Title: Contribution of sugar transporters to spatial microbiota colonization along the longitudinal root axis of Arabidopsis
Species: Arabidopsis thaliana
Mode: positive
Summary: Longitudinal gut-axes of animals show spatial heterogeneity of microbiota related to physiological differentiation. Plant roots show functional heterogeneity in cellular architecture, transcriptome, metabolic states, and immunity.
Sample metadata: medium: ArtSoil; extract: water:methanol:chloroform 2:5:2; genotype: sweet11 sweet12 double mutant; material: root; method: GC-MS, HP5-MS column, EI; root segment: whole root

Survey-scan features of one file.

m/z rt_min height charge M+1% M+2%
346.2 13.26 5.2e3 - - -
255.1 13.26 4.6e3 - - -
214.1 13.26 4.4e3 - - -
143.0 13.26 4.0e3 - - -
279.1 13.26 4.0e3 1 24 -
212.1 13.26 3.9e3 - - -
330.1 13.26 3.7e3 - - -
288.1 13.26 3.4e3 1 30 27
231.0 13.26 3.4e3 - - -
163.0 13.26 3.2e3 - - -
347.1 13.26 3.0e3 1 27 15
271.2 13.26 3.0e3 - - -
161.0 13.26 2.9e3 - - -
246.1 13.26 2.8e3 - - -
292.1 13.26 2.6e3 - - -
177.0 13.26 2.5e3 - - -
142.0 13.26 2.4e3 - - -
331.1 13.26 2.4e3 - - -
87.0 13.26 2.2e3 - - -
213.1 13.26 2.2e3 - - -
160.0 13.26 2.1e3 - - -
257.1 13.26 2.1e3 - - -
144.0 13.26 2.0e3 - - -
85.0 13.26 1.9e3 - - -
256.1 13.26 1.8e3 - - -
239.0 13.26 1.6e3 - - -
86.0 13.26 1.5e3 - - -
141.0 13.26 1.5e3 - - -
221.1 13.26 8.1e3 1 25 17
422.2 13.26 6.0e3 1 37 26
89.0 13.26 5.1e3 - - -
175.0 13.26 4.7e3 1 22 -
154.1 13.26 3.4e3 - - -
135.0 13.26 3.1e3 - - -
201.0 13.26 2.4e3 - - -
276.1 13.26 1.9e3 - - -
99.0 13.26 1.8e3 - - -
170.0 13.26 1.8e3 - - -
293.1 13.26 1.6e3 - - -
98.0 13.26 1.5e3 - - -
